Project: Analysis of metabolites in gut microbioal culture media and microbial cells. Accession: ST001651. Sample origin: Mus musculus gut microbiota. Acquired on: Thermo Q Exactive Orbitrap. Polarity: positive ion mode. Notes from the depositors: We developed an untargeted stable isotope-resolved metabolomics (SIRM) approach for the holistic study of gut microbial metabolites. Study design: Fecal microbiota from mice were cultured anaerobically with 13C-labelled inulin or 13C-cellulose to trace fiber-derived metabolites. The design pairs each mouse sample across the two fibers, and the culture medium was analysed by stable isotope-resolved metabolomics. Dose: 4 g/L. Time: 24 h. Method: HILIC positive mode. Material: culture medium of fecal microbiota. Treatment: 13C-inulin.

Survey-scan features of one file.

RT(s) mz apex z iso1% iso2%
986 255.0970 2.4e6 - - -
986 260.1139 2.3e6 1 16 -
986 113.1075 1.7e6 - - -
986 146.1287 1.2e6 - - -
986 259.1105 1.2e6 - - -
990 75.1005 1.5e6 - - -
991 132.1131 3.4e6 - - -
991 132.1019 2.6e6 - - -
991 118.0864 2.5e6 - - -
993 264.1272 2.2e6 - - -
993 129.0756 1.2e6 - - -
994 265.1306 5.9e6 1 21 1
996 113.1075 1.8e6 - - -
1002 135.1231 1.1e6 - - -
1003 132.1131 6.4e6 - - -
1003 128.0716 5.1e6 - - -
1003 115.0868 2.8e6 - - -
1003 118.0864 2.2e6 - - -
1003 138.0912 2.0e6 - - -
1003 133.1164 1.4e6 - - -
1003 129.0755 1.2e6 - - -
1003 263.1239 1.1e6 - - -
1003 127.0688 1.0e6 - - -
1003 134.1198 1.0e6 - - -
1003 122.0965 9.0e5 - - -
1003 136.1265 8.1e5 - - -
1012 132.1019 2.0e6 - - -
1014 146.1650 2.9e6 - - -
1014 112.0871 8.3e5 - - -
1017 178.1288 1.5e6 - - -
1019 118.0864 2.1e6 - - -
1019 181.1388 1.6e6 - - -
1022 127.0978 8.3e5 1 17 -
1023 319.1493 1.5e6 1 15 -
1023 130.0975 1.4e6 - - -
1023 122.0965 8.9e5 - - -
1024 113.1075 1.8e6 - - -
1026 132.1019 2.5e6 1 6 -
1026 118.0864 2.4e6 - - -
1035 113.1075 1.7e6 - - -
1040 132.1019 2.4e6 - - -
1047 189.1344 2.8e6 1 8 -
1053 294.1666 1.4e6 1 13 -
1053 122.0965 9.1e5 - - -
1058 113.1076 2.0e6 - - -
1059 118.0864 2.4e6 - - -
1059 132.1019 2.3e6 - - -
1062 147.5872 2.6e6 - - -
1062 122.0965 9.6e5 - - -
1066 132.1019 2.5e6 - - -
1066 100.0761 2.2e6 - - -
1070 122.0965 9.7e5 1 12 -
1072 102.1281 7.3e6 - - -
1072 113.1075 2.7e6 - - -
1072 138.0912 2.1e6 - - -
1072 143.1542 1.4e6 1 6 -
1072 115.1232 1.2e6 - - -
1075 118.0864 2.3e6 - - -
1081 118.0864 2.4e6 - - -
1091 118.0864 2.5e6 - - -
1091 113.1075 1.7e6 - - -
1101 118.0864 2.6e6 - - -
1102 146.1650 2.2e6 - - -
1104 122.0965 9.1e5 - - -
1106 100.0760 2.1e6 - - -
1106 145.1082 8.4e5 - - -
1111 102.1281 5.8e6 - - -
1111 72.0815 2.8e6 - - -
1111 143.1542 1.2e6 1 9 -
1111 115.1232 1.1e6 1 6 -
1111 89.1078 9.1e5 - - -
1111 111.0919 8.7e5 1 9 -
1116 132.1019 2.4e6 - - -
1116 118.0864 2.1e6 - - -
1116 145.1082 1.8e6 - - -
1119 147.5871 9.8e5 - - -
1124 130.0499 8.8e5 - - -
1125 118.0864 2.2e6 - - -
1128 72.0815 2.8e6 - - -
1128 145.1083 2.4e6 - - -
1128 146.1650 2.1e6 - - -
1136 145.1082 2.4e6 - - -
1138 147.5871 2.2e6 - - -
1142 294.1666 2.1e6 1 13 -
1146 72.0815 2.5e6 - - -
1155 72.0815 2.6e6 - - -
1155 113.1075 2.4e6 - - -
1155 143.1542 1.1e6 1 10 -
1155 115.1232 1.0e6 1 8 -
1158 89.1078 9.2e5 - - -
1162 118.0864 2.3e6 - - -
1162 148.1717 9.4e5 - - -
1165 89.1078 9.9e5 1 5 -
1168 118.0864 2.0e6 - - -
1173 89.1078 9.2e5 - - -
1176 118.0864 2.2e6 - - -
1183 132.1019 2.6e6 - - -
1184 72.0815 2.6e6 - - -
1184 146.1650 2.1e6 - - -
1184 89.1078 9.7e5 - - -
1192 118.0864 2.5e6 - - -
1193 89.1078 8.3e5 - - -
1194 143.1542 9.5e5 - - -
1196 118.0864 2.1e6 - - -
1202 118.0864 2.4e6 - - -
1202 89.1078 8.8e5 - - -
1203 115.1232 9.1e5 - - -
1212 89.1078 8.6e5 - - -
1220 132.1019 2.5e6 - - -
1220 118.0864 2.5e6 - - -
1221 143.1542 8.3e5 - - -
1225 118.0864 2.2e6 - - -
1231 72.0815 2.6e6 - - -
1236 118.0864 2.3e6 - - -
1242 118.0864 2.2e6 - - -
1243 132.1019 2.3e6 - - -
1248 89.1078 8.7e5 - - -
1250 118.0864 2.1e6 - - -
1250 115.1232 9.2e5 - - -
